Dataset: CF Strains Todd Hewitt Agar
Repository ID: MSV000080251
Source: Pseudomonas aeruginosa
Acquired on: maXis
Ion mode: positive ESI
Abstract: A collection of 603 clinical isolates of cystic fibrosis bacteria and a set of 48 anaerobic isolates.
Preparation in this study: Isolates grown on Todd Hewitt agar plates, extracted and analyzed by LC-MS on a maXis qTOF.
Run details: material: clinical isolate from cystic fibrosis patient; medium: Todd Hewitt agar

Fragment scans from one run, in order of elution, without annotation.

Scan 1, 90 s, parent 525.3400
[341.2169,100]
[244.1646,66]
[226.1512,34]
[365.1009,26]
[295.1317,26]
[234.1164,19]
[120.0871,18]
[157.1319,17]
[342.2227,16]
[377.2222,16]
[525.3410,16]
[216.1193,15]
[351.0865,15]
[155.0784,15]
[204.0844,15]
[308.1625,15]
[437.1033,14]
[233.1319,14]

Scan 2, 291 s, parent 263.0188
[179.0581,100]
[237.0300,35]
[255.0409,31]
[207.0542,23]
[219.0212,20]
[180.0641,16]
[125.0368,12]
[225.0598,11]
[171.0546,11]
[181.0715,11]
[261.1620,11]
[227.0964,11]
[132.9609,10]
[90.0461,10]
[229.0237,10]
[102.0893,10]
[122.1044,10]
[152.0435,10]

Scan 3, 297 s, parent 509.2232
[285.1651,100]
[276.1491,19]
[415.2631,14]
[99.9122,13]
[129.1000,12]
[248.0429,12]
[324.1291,12]
[127.1244,12]
[213.1273,12]
[286.0156,12]
[360.1827,12]
[399.0128,12]
[207.0255,12]
[245.1197,12]
[140.9993,11]
[180.1376,11]
[229.1487,11]
[110.0736,11]

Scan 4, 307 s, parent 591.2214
[307.1048,100]
[229.1505,20]
[308.1114,20]
[285.0822,15]
[359.1880,15]
[130.1073,14]
[84.0803,14]
[233.0572,14]
[433.1474,14]
[362.0457,13]
[281.2252,13]
[84.0530,12]
[163.1083,12]
[291.1017,12]
[393.0807,12]
[141.1034,12]
[163.1515,12]
[537.2825,12]

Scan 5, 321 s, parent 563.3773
[563.3773,100]
[176.1527,18]
[454.0432,15]
[295.1076,14]
[245.0517,14]
[233.1958,14]
[399.0151,14]
[428.0446,13]
[500.2150,13]
[209.1508,13]
[301.0728,13]
[368.6574,13]
[223.0567,12]
[336.8649,12]
[157.0968,12]
[393.1596,12]
[229.1606,11]
[282.2764,11]

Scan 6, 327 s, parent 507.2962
[266.1506,100]
[264.1340,65]
[267.1465,22]
[357.1980,12]
[274.0969,11]
[505.3441,11]
[431.1187,11]
[210.8795,10]
[290.9866,10]
[128.1219,10]
[354.9772,10]
[131.0024,10]
[364.0119,10]
[231.0123,10]
[267.0534,10]
[297.1067,10]
[304.1928,10]
[123.1156,9]

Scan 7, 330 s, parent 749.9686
[266.1497,100]
[509.3141,27]
[267.1564,20]
[264.1347,14]
[506.7982,10]
[284.1542,8]
[510.3185,7]
[231.0785,6]
[393.7295,6]
[265.7714,6]
[268.1555,6]
[267.1189,5]
[393.2173,5]
[507.3023,5]
[671.7509,5]
[384.7224,5]
[506.3038,5]
[748.3911,5]

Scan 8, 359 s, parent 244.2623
[159.0666,100]
[160.0705,34]
[172.0739,30]
[209.0941,14]
[120.0816,14]
[120.0472,13]
[200.1081,12]
[150.0855,12]
[175.0593,12]
[186.0529,12]
[133.0626,11]
[158.0625,11]
[153.0665,11]
[181.0970,10]
[185.0780,10]
[198.0974,10]
[159.0111,10]
[132.0761,10]

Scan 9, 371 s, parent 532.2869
[437.1921,100]
[438.1937,80]
[119.0851,13]
[439.1972,12]
[440.1955,6]
[303.1175,4]
[437.2794,4]
[260.2963,4]
[95.1031,4]
[133.0646,4]
[208.0677,4]
[208.0305,4]
[307.8952,4]
[378.1717,4]
[247.0530,4]
[441.1431,4]
[441.3018,4]
[522.1143,4]

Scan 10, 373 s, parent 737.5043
[737.5051,100]
[437.1945,81]
[323.3055,56]
[324.3039,20]
[332.1632,17]
[332.2945,14]
[119.0883,13]
[514.4453,12]
[640.9767,12]
[304.9766,11]
[89.0591,11]
[247.0727,11]
[397.9876,11]
[464.0272,11]
[603.9949,11]
[627.0762,11]
[474.8164,11]
[320.9845,10]

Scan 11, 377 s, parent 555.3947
[284.1996,100]
[272.1994,59]
[270.1826,30]
[288.1966,22]
[285.2017,22]
[271.1848,7]
[270.2282,6]
[281.8986,6]
[289.1935,6]
[285.2556,6]
[388.9133,5]
[143.0510,5]
[384.1256,5]
[284.1393,5]
[289.1373,5]
[203.8627,5]
[534.2833,4]
[497.1865,4]

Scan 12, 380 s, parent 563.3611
[294.1811,100]
[292.1659,47]
[295.1838,31]
[272.2016,25]
[289.1913,21]
[290.2008,15]
[415.1376,14]
[293.1737,12]
[312.1874,12]
[359.1762,10]
[249.1418,10]
[273.2052,9]
[330.2060,9]
[231.9948,8]
[297.0832,8]
[166.0691,8]
[177.1036,8]
[270.1807,8]

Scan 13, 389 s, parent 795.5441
[795.5431,100]
[117.0941,13]
[151.0123,12]
[82.0331,11]
[135.0050,11]
[695.0367,11]
[142.9465,10]
[450.9725,10]
[793.3530,10]
[592.0782,9]
[631.0287,9]
[699.1885,9]
[580.1091,9]
[502.7653,9]
[437.1888,9]
[597.3479,9]
[531.1525,8]
[636.4786,8]

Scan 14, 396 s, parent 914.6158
[320.1965,100]
[321.1967,26]
[318.1819,24]
[815.0621,17]
[106.0319,16]
[338.2047,14]
[829.9938,13]
[631.1031,13]
[149.0763,13]
[298.2641,13]
[615.3909,13]
[221.0951,12]
[300.2209,12]
[323.2063,12]
[339.2072,12]
[457.1442,12]
[618.4191,12]
[279.7864,11]

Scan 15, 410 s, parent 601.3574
[601.3585,100]
[211.1313,29]
[357.1884,29]
[455.2914,25]
[525.0271,17]
[273.1826,16]
[169.0544,15]
[229.1818,15]
[214.9578,14]
[105.0661,14]
[357.3481,14]
[107.0848,13]
[340.1238,13]
[422.0731,13]
[525.2731,12]
[320.1620,12]
[317.1280,12]
[394.3589,12]

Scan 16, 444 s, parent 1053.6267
[549.3006,100]
[550.3040,33]
[379.1683,14]
[543.2977,10]
[544.2897,8]
[528.3088,6]
[89.1189,6]
[551.2995,6]
[545.2987,6]
[221.0686,6]
[549.4272,5]
[452.2314,5]
[550.5722,5]
[562.2990,5]
[547.2935,5]
[535.1091,5]
[265.8101,5]
[111.0498,5]

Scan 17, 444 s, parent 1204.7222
[699.3922,100]
[527.3124,90]
[700.3937,43]
[359.2893,24]
[893.6558,17]
[359.0934,13]
[385.2897,12]
[334.0390,12]
[524.3250,11]
[649.6408,11]
[697.3288,10]
[359.1423,10]
[528.4756,10]
[678.4030,9]
[189.1595,9]
[379.0696,9]
[528.3152,9]
[813.3663,9]

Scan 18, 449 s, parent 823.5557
[527.3200,100]
[528.3225,46]
[529.3270,17]
[455.3019,11]
[549.2986,11]
[382.2778,9]
[369.7958,9]
[181.0356,9]
[189.1516,8]
[528.0103,8]
[389.3101,7]
[530.3517,7]
[527.2020,7]
[421.2198,7]
[391.2541,7]
[404.2501,7]
[528.1290,7]
[527.3973,6]

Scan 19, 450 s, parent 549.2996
[379.1689,100]
[380.1747,19]
[104.9912,19]
[233.1106,13]
[379.2143,11]
[153.1279,9]
[383.6934,8]
[549.3048,8]
[133.0900,7]
[148.0538,7]
[377.7393,7]
[313.8296,7]
[349.0573,7]
[177.0533,7]
[279.2282,7]
[404.8133,7]
[137.1360,6]
[149.0169,6]

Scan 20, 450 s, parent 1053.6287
[549.3016,100]
[550.3000,25]
[379.1713,12]
[551.3047,6]
[549.2361,5]
[543.2783,5]
[527.3264,5]
[443.1586,4]
[525.1584,4]
[548.8199,4]
[563.2909,4]
[463.7606,4]
[501.4289,4]
[456.3032,4]
[545.2720,4]
[529.3370,4]
[549.0923,4]
[551.3419,4]

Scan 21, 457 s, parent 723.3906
[525.2274,100]
[723.3914,32]
[251.0474,24]
[685.4276,24]
[553.2664,22]
[251.0695,17]
[379.1709,17]
[527.2371,17]
[259.1117,11]
[419.1865,11]
[519.7928,11]
[163.1439,10]
[371.1619,10]
[408.0803,10]
[554.2617,10]
[215.0978,10]
[440.0720,10]
[703.1639,10]

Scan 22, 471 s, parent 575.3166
[379.1702,100]
[380.1750,22]
[233.1129,15]
[104.9909,13]
[575.3174,8]
[381.1722,6]
[377.1521,4]
[116.9966,4]
[215.0965,4]
[182.0772,4]
[244.2832,4]
[287.0823,3]
[158.0148,3]
[430.2553,3]
[573.3438,3]
[281.2514,3]
[149.0185,3]
[378.9108,3]

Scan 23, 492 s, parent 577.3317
[379.1672,100]
[407.2006,31]
[380.1746,28]
[577.3340,18]
[233.1069,10]
[208.9751,10]
[409.2156,9]
[103.0764,9]
[380.2227,9]
[302.9551,9]
[408.2072,8]
[99.0833,8]
[303.1801,8]
[149.0164,7]
[377.2795,7]
[73.0938,7]
[358.2348,6]
[79.0891,6]

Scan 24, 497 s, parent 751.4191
[553.2615,100]
[751.4252,28]
[341.1486,25]
[748.4892,17]
[549.8286,17]
[251.0523,17]
[417.4704,17]
[581.1155,15]
[284.8438,14]
[252.0499,14]
[467.1837,13]
[621.2446,13]
[525.2286,12]
[187.1500,12]
[309.1530,12]
[282.2796,12]
[407.1850,12]
[457.8719,12]

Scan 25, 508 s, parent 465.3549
[465.3539,100]
[256.8670,12]
[247.0288,11]
[290.2986,11]
[324.1190,11]
[87.0982,11]
[463.3548,11]
[134.0161,11]
[197.0910,10]
[371.1428,10]
[186.9408,9]
[238.1121,9]
[430.1944,8]
[199.0826,8]
[355.0670,8]
[426.2123,8]
[217.1758,8]
[405.3301,8]

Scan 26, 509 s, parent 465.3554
[465.3546,100]
[368.3452,23]
[353.2277,10]
[463.2606,8]
[423.3034,8]
[312.2965,7]
[102.0900,7]
[369.3564,7]
[175.0279,6]
[387.1636,6]
[354.2340,6]
[463.1921,5]
[299.0584,5]
[254.0202,5]
[284.0159,5]
[419.3941,5]
[355.2280,5]
[407.3498,5]

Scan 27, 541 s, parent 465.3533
[465.3533,100]
[353.2313,16]
[140.0639,12]
[151.0930,10]
[463.4247,9]
[89.0589,9]
[463.3329,9]
[321.7680,9]
[296.1636,8]
[109.1061,8]
[165.1252,8]
[389.9534,8]
[406.6836,8]
[463.2730,8]
[142.9323,7]
[376.0955,7]
[356.2325,7]
[451.2050,7]

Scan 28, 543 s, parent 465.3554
[465.3550,100]
[353.2319,9]
[354.2263,8]
[462.3414,6]
[306.1998,6]
[263.7210,6]
[251.0224,5]
[107.0808,5]
[272.8674,5]
[184.8919,5]
[463.2267,4]
[109.1062,4]
[190.1209,4]
[253.1403,4]
[110.9684,4]
[289.1989,4]
[331.0779,4]
[250.1664,4]

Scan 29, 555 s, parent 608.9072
[200.1258,100]
[465.4189,98]
[87.0429,94]
[545.3761,84]
[233.1075,78]
[320.2149,74]
[249.1544,71]
[258.1554,69]
[149.0375,67]
[414.9757,67]
[67.9841,66]
[606.8942,65]
[203.1213,61]
[528.3666,61]
[216.1454,60]
[231.0934,60]
[117.0898,58]
[368.7524,58]

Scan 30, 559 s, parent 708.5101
[607.3893,100]
[663.4587,47]
[551.3251,41]
[664.4526,41]
[495.2652,41]
[552.3353,27]
[608.3949,25]
[553.3286,23]
[497.2964,15]
[563.5256,13]
[87.0441,13]
[198.1467,13]
[663.2539,13]
[99.0792,12]
[602.8397,12]
[534.3449,11]
[551.0115,11]
[371.2970,11]

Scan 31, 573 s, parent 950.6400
[288.1942,100]
[286.1815,49]
[289.1982,29]
[287.1804,18]
[55.0795,4]
[776.4884,4]
[185.9145,4]
[139.8592,3]
[286.8972,3]
[288.2467,3]
[157.1365,3]
[65.9442,3]
[286.3452,3]
[505.2019,3]
[900.0120,3]
[169.0955,3]
[189.8820,3]
[776.9261,3]

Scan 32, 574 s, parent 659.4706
[495.2654,100]
[551.3274,87]
[659.4691,58]
[607.3875,44]
[439.2051,31]
[495.3194,22]
[551.3995,21]
[496.2794,16]
[237.1006,13]
[312.2902,13]
[276.1640,13]
[573.4872,13]
[607.4589,12]
[112.1188,12]
[176.0708,12]
[258.1523,12]
[302.8239,12]
[621.4822,12]

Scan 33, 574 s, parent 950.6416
[288.1939,100]
[286.1782,80]
[289.1973,31]
[287.1814,15]
[226.8221,5]
[290.2034,5]
[291.1320,4]
[538.3748,4]
[261.3113,4]
[245.3068,4]
[266.9198,4]
[234.1133,4]
[248.7468,4]
[284.2569,4]
[289.2414,4]
[117.8612,3]
[287.8106,3]
[252.3087,3]

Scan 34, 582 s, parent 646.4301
[646.4282,100]
[586.4114,45]
[473.2621,21]
[280.1564,21]
[474.2744,18]
[644.4080,18]
[439.2549,16]
[278.1408,15]
[391.2129,14]
[175.0279,14]
[261.1646,14]
[313.2386,13]
[281.1565,13]
[216.1662,13]
[280.1994,13]
[526.3962,12]
[326.2735,12]
[233.1260,12]

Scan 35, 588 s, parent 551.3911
[381.2589,100]
[551.3909,81]
[413.2660,57]
[363.2531,48]
[391.2896,33]
[414.2686,31]
[415.2668,24]
[549.3790,24]
[364.2582,23]
[241.1618,23]
[443.3015,22]
[301.1349,22]
[382.2589,21]
[391.3288,21]
[80.0717,20]
[309.1741,20]
[531.4144,20]
[183.9467,19]

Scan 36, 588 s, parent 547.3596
[157.0830,100]
[413.2658,90]
[414.2638,34]
[158.0869,27]
[381.2662,23]
[545.4067,22]
[154.1319,17]
[160.0281,17]
[171.1366,17]
[172.1416,16]
[212.1225,15]
[217.9557,15]
[156.9798,13]
[199.1701,13]
[159.0890,13]
[242.8596,13]
[323.3642,13]
[380.0578,12]

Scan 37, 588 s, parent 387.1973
[149.0224,100]
[241.1556,12]
[148.9868,11]
[121.0290,11]
[214.1047,11]
[385.2919,11]
[341.1965,10]
[347.0439,10]
[385.2523,10]
[155.0677,10]
[269.2278,10]
[317.2129,10]
[387.1980,10]
[141.1294,9]
[111.1171,9]
[150.9172,9]
[237.1437,9]
[342.2003,9]

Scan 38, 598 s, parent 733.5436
[733.5435,100]
[87.0426,16]
[135.0838,16]
[117.1073,16]
[329.2538,14]
[184.0737,13]
[337.0988,13]
[135.1185,13]
[504.7609,13]
[731.5798,13]
[242.7700,12]
[290.2107,12]
[185.0770,12]
[226.9543,12]
[429.2715,12]
[461.9953,12]
[592.8440,12]
[107.9630,11]

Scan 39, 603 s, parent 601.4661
[601.4639,100]
[80.9475,13]
[300.8937,13]
[353.2527,12]
[598.3796,12]
[311.2941,12]
[157.1219,12]
[387.2617,11]
[87.0445,11]
[440.2850,11]
[599.5619,11]
[259.1239,11]
[304.0850,10]
[501.3944,10]
[97.1049,10]
[163.0831,10]
[256.3099,10]
[211.0903,10]

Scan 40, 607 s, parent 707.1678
[707.1667,100]
[607.3895,47]
[663.4493,40]
[563.5024,36]
[551.3219,28]
[495.2595,23]
[664.4585,23]
[355.0748,21]
[608.3953,21]
[359.0215,21]
[268.8135,20]
[372.1081,20]
[473.0974,17]
[87.0425,16]
[294.8035,16]
[552.3319,16]
[357.0681,15]
[209.0242,15]

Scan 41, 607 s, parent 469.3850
[469.3867,100]
[97.0988,8]
[249.1703,7]
[249.9491,7]
[368.3519,7]
[356.0112,6]
[436.0979,6]
[336.7990,6]
[101.0681,5]
[172.1154,5]
[163.1438,5]
[175.0330,5]
[230.2391,5]
[454.4073,5]
[461.6741,5]
[264.1825,4]
[116.0548,4]
[467.3940,4]

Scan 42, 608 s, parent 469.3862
[469.3844,100]
[284.8100,4]
[353.2332,4]
[454.1654,4]
[176.0707,4]
[427.3738,3]
[165.9564,3]
[227.2024,3]
[241.9462,3]
[394.3503,3]
[467.3519,3]
[467.5527,3]
[431.3319,3]
[320.1223,3]
[358.4193,3]
[467.2007,3]
[461.1485,3]
[110.8697,3]

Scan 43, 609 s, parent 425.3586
[425.3569,100]
[270.8832,12]
[212.0919,10]
[226.9474,8]
[204.0640,8]
[195.1027,8]
[199.1288,8]
[247.1404,8]
[227.0432,7]
[358.8969,7]
[381.2589,7]
[280.3050,7]
[350.7076,6]
[353.4082,6]
[423.2447,6]
[312.2252,6]
[179.1808,5]
[288.9747,5]

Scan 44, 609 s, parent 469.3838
[469.3842,100]
[360.2049,8]
[207.0967,8]
[370.3032,8]
[263.8782,7]
[459.0966,7]
[147.9399,7]
[254.2439,7]
[464.3764,7]
[132.1009,7]
[135.0024,6]
[161.1360,6]
[467.5334,6]
[175.0314,6]
[270.2439,6]
[265.9101,6]
[370.9194,6]
[410.3672,6]

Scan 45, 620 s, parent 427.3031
[427.2998,100]
[425.3571,36]
[424.3430,18]
[425.2855,15]
[303.2154,15]
[308.2940,14]
[368.9860,14]
[115.1108,14]
[161.0206,14]
[425.3969,14]
[367.2543,13]
[184.8832,13]
[256.1252,13]
[190.9001,12]
[136.8687,12]
[216.0669,12]
[301.0040,12]
[379.9804,12]

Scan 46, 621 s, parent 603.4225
[603.4164,100]
[490.3104,37]
[601.4070,33]
[601.4672,33]
[389.2692,24]
[433.2949,23]
[378.1868,21]
[189.0525,19]
[488.3026,19]
[491.3168,18]
[107.9688,18]
[161.0593,17]
[489.6609,17]
[225.0764,16]
[135.1202,16]
[337.9510,16]
[302.1870,16]
[176.0598,15]

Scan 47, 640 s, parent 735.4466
[735.4474,100]
[733.5153,28]
[226.9505,19]
[408.2961,19]
[497.1860,18]
[175.0292,17]
[266.1080,17]
[260.1232,17]
[617.5062,17]
[276.1602,16]
[197.9034,15]
[124.0877,15]
[200.8649,15]
[329.1408,15]
[261.1374,15]
[335.1623,14]
[496.3176,14]
[669.4792,14]

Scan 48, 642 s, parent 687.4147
[687.4131,100]
[685.4362,27]
[481.2386,10]
[106.9693,9]
[617.5671,9]
[617.5148,8]
[213.1423,7]
[684.4481,7]
[671.1210,7]
[683.4495,7]
[616.4856,7]
[685.5627,7]
[604.3982,6]
[171.1410,6]
[289.2013,6]
[226.8786,6]
[436.4832,6]
[157.1213,6]

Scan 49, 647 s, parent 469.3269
[161.0204,100]
[184.9068,100]
[242.9482,97]
[176.0623,92]
[260.1610,89]
[368.2626,86]
[366.9514,84]
[265.0674,82]
[311.1401,80]
[216.9169,79]
[135.0023,76]
[138.0823,76]
[311.2067,76]
[454.3121,76]
[469.3200,76]
[107.9645,75]
[179.1778,73]
[184.8837,73]

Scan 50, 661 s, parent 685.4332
[685.4374,100]
[683.4237,43]
[216.9263,19]
[660.9529,17]
[256.1182,17]
[468.2620,17]
[617.5027,17]
[482.8494,16]
[122.0632,15]
[175.0354,15]
[429.0804,15]
[481.8016,15]
[107.0475,15]
[615.4825,14]
[181.9485,14]
[159.0209,14]
[260.1586,14]
[59.9371,14]

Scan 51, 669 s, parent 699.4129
[699.4108,100]
[226.9493,11]
[409.2482,8]
[158.9681,7]
[119.0726,7]
[487.3279,7]
[133.0828,6]
[90.9744,6]
[184.1726,5]
[400.2496,5]
[533.3206,5]
[630.9272,5]
[563.2346,5]
[117.0907,5]
[487.8239,5]
[564.2966,5]
[676.4509,5]
[677.5681,5]

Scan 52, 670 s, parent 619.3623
[619.3630,100]
[616.5813,27]
[464.2440,18]
[573.3814,16]
[242.9303,16]
[464.3211,15]
[617.4108,14]
[95.0818,14]
[97.0987,14]
[313.1746,14]
[406.9435,14]
[405.3090,13]
[158.9621,13]
[165.0637,13]
[377.2562,13]
[177.0135,13]
[250.1122,13]
[557.4424,12]

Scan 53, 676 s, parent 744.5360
[744.5395,100]
[533.3123,21]
[351.0022,15]
[742.5198,14]
[685.5148,14]
[304.1396,14]
[615.4993,13]
[226.9566,13]
[177.0453,13]
[200.8566,13]
[303.0243,13]
[368.1416,13]
[206.8939,13]
[326.1615,12]
[684.5139,12]
[242.2849,12]
[309.1425,12]
[578.4244,12]

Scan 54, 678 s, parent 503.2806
[503.2773,100]
[457.2797,25]
[80.9492,25]
[162.0461,17]
[184.8968,16]
[176.0631,16]
[335.1956,16]
[242.8407,15]
[380.6894,15]
[221.8053,14]
[399.2243,14]
[271.1129,13]
[386.1077,13]
[90.9752,13]
[357.1823,13]
[200.0602,12]
[464.3089,11]
[501.2466,11]

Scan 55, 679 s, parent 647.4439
[647.4347,100]
[213.0720,34]
[300.9656,23]
[176.0681,20]
[202.1718,20]
[587.4318,19]
[475.3007,19]
[210.0485,19]
[229.1423,19]
[588.4366,19]
[158.0124,18]
[546.3795,18]
[175.0566,17]
[535.3212,17]
[564.5106,17]
[158.9594,17]
[535.3622,17]
[559.8771,17]

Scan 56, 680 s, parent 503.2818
[503.2837,100]
[301.2104,18]
[457.2819,17]
[501.3443,17]
[216.9177,14]
[501.2877,14]
[274.9824,13]
[399.2426,13]
[162.9975,12]
[184.8886,12]
[358.7393,12]
[459.3403,12]
[400.2465,11]
[199.1277,11]
[345.2274,11]
[200.0658,11]
[230.9121,10]
[158.9634,10]

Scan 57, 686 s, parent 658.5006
[658.5014,100]
[656.4882,50]
[546.3771,21]
[226.9522,19]
[544.3533,14]
[301.9051,12]
[433.2348,12]
[358.1644,12]
[218.9402,11]
[546.4365,11]
[566.6251,11]
[85.0621,10]
[545.3774,10]
[600.9697,10]
[252.8788,10]
[639.5633,10]
[354.1239,10]
[162.0566,9]

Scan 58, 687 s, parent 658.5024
[658.5002,100]
[656.4929,35]
[549.3313,25]
[385.1799,22]
[175.0318,21]
[226.9502,20]
[544.3624,20]
[176.0658,18]
[132.1016,18]
[117.0924,17]
[435.2445,17]
[264.1251,17]
[90.9792,16]
[123.9399,16]
[434.2621,16]
[230.9867,15]
[480.8312,15]
[359.1474,15]

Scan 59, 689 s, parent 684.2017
[355.0701,100]
[429.0875,83]
[225.0411,77]
[239.0941,74]
[359.0261,70]
[341.0177,56]
[299.0543,52]
[361.0290,43]
[356.0668,38]
[221.0825,35]
[360.0247,31]
[343.0060,29]
[149.0442,29]
[431.0840,29]
[418.9954,28]
[147.0687,28]
[357.0632,26]
[430.0859,26]

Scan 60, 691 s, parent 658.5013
[658.5008,100]
[546.3718,33]
[656.4670,15]
[544.3523,14]
[285.1063,11]
[544.4126,11]
[130.0668,10]
[656.0022,10]
[228.9578,10]
[434.2467,10]
[131.0412,10]
[310.2347,10]
[498.8608,10]
[158.9646,9]
[320.9777,9]
[107.9673,9]
[590.4896,8]
[590.4268,8]

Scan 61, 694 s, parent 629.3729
[629.3674,100]
[352.8942,10]
[226.9478,9]
[585.4182,7]
[107.9732,7]
[159.1368,7]
[563.4779,7]
[439.1929,6]
[260.2204,6]
[323.2073,6]
[626.5438,6]
[61.9453,6]
[133.0881,6]
[190.9606,6]
[301.2112,6]
[132.9940,5]
[368.3280,5]
[627.5447,5]

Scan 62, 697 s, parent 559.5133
[559.5115,100]
[162.0470,15]
[362.9524,12]
[226.9483,11]
[373.0428,11]
[134.9998,10]
[175.0796,10]
[132.9841,9]
[162.9933,9]
[184.2101,9]
[472.4254,8]
[280.1381,8]
[204.9847,8]
[297.1039,8]
[184.8825,8]
[353.7888,7]
[483.3418,7]
[296.8915,7]

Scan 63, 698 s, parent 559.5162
[559.5162,100]
[226.9516,29]
[216.9207,27]
[176.0681,19]
[158.9645,16]
[166.0896,13]
[148.9405,11]
[111.1169,11]
[191.0288,10]
[457.2719,10]
[222.8872,10]
[321.0621,10]
[252.9279,9]
[298.0172,9]
[252.9826,9]
[337.2294,9]
[434.9526,9]
[232.0372,9]

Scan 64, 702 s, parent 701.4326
[701.4299,100]
[226.9512,47]
[117.0900,19]
[158.9629,18]
[698.4619,17]
[387.1739,15]
[287.0123,14]
[176.0658,13]
[295.9519,12]
[333.9816,12]
[564.4927,12]
[563.1049,11]
[533.3320,11]
[667.4512,11]
[698.9555,11]
[203.1315,10]
[233.9342,10]
[385.0583,10]

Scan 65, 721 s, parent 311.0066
[176.0638,100]
[188.0672,89]
[175.0350,82]
[309.1643,68]
[175.0670,63]
[189.0817,59]
[133.9145,56]
[200.0720,49]
[309.1306,49]
[230.1393,48]
[174.0558,45]
[158.9648,44]
[146.1010,42]
[202.0988,42]
[184.8845,41]
[147.0661,40]
[107.9701,39]
[149.0593,39]

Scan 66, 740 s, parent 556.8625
[216.9204,100]
[89.0594,86]
[87.0411,77]
[254.2462,77]
[218.9211,73]
[176.0664,72]
[266.9991,68]
[555.3622,68]
[82.9453,67]
[115.0771,66]
[118.8718,63]
[117.0947,62]
[200.9480,62]
[554.8723,61]
[134.9988,59]
[217.0302,58]
[226.2578,58]
[269.2517,57]

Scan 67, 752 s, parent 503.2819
[503.2839,100]
[457.2763,61]
[162.0498,36]
[176.0700,35]
[162.9950,20]
[500.1528,20]
[458.2746,19]
[353.3197,18]
[199.0018,18]
[446.0473,18]
[319.0461,17]
[371.2270,17]
[252.8829,16]
[301.0901,15]
[175.0346,15]
[134.9982,14]
[388.8317,14]
[53.0509,14]

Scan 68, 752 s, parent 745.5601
[745.5594,100]
[226.9518,23]
[633.4378,22]
[701.4587,16]
[311.2223,14]
[300.8866,13]
[216.9185,13]
[163.0271,13]
[312.2894,13]
[727.5413,13]
[200.9500,12]
[117.0921,12]
[148.0299,12]
[602.3978,12]
[177.0668,12]
[284.8171,12]
[743.5659,12]
[238.1427,12]

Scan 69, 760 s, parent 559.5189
[559.5238,100]
[515.3139,33]
[90.9694,15]
[557.4397,14]
[191.0110,13]
[158.0185,13]
[353.0340,13]
[516.3189,13]
[176.0693,12]
[288.2275,12]
[91.0516,12]
[134.0145,12]
[366.0039,12]
[425.1073,12]
[519.2610,12]
[158.9605,12]
[355.1513,12]
[210.0529,11]

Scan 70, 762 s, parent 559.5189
[559.5186,100]
[226.9503,35]
[90.9782,19]
[557.4378,16]
[158.9653,16]
[118.9714,15]
[557.5065,15]
[160.0437,14]
[216.9231,14]
[288.2166,14]
[176.0657,14]
[435.1577,13]
[200.9515,12]
[288.1491,12]
[324.1521,12]
[228.9477,12]
[401.8925,12]
[169.0859,11]

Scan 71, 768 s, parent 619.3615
[619.3632,100]
[158.9653,47]
[226.9480,32]
[207.0762,20]
[455.3972,19]
[345.6953,19]
[573.3687,19]
[215.0645,18]
[241.0987,18]
[617.3896,18]
[160.0323,17]
[162.0505,17]
[267.1915,17]
[602.4725,17]
[616.5997,17]
[406.8661,17]
[414.7675,17]
[617.1403,17]

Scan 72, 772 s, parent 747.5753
[747.5736,100]
[745.5593,27]
[537.3900,17]
[117.0903,12]
[437.2086,11]
[633.4706,11]
[212.1173,10]
[605.1593,10]
[95.0494,10]
[184.8840,9]
[669.4417,9]
[636.4647,9]
[132.1085,8]
[488.3101,8]
[636.5093,8]
[730.6674,8]
[471.2502,8]
[745.6150,8]

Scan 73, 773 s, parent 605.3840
[537.3911,100]
[603.4067,36]
[538.3997,19]
[539.3965,8]
[537.5682,8]
[370.2010,8]
[403.9583,8]
[563.5668,8]
[131.0660,7]
[537.2134,7]
[602.4269,7]
[591.6773,7]
[369.1346,7]
[555.7271,7]
[525.2866,6]
[473.2985,6]
[536.3889,6]
[537.4732,6]

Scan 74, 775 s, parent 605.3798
[603.4098,100]
[537.3945,90]
[605.3752,23]
[538.4011,21]
[603.5048,20]
[176.1392,18]
[539.4097,15]
[501.8873,15]
[367.2840,14]
[475.0534,13]
[539.2695,13]
[471.3171,13]
[296.3378,12]
[603.2408,12]
[399.2209,12]
[268.9729,11]
[307.1007,11]
[540.4058,11]
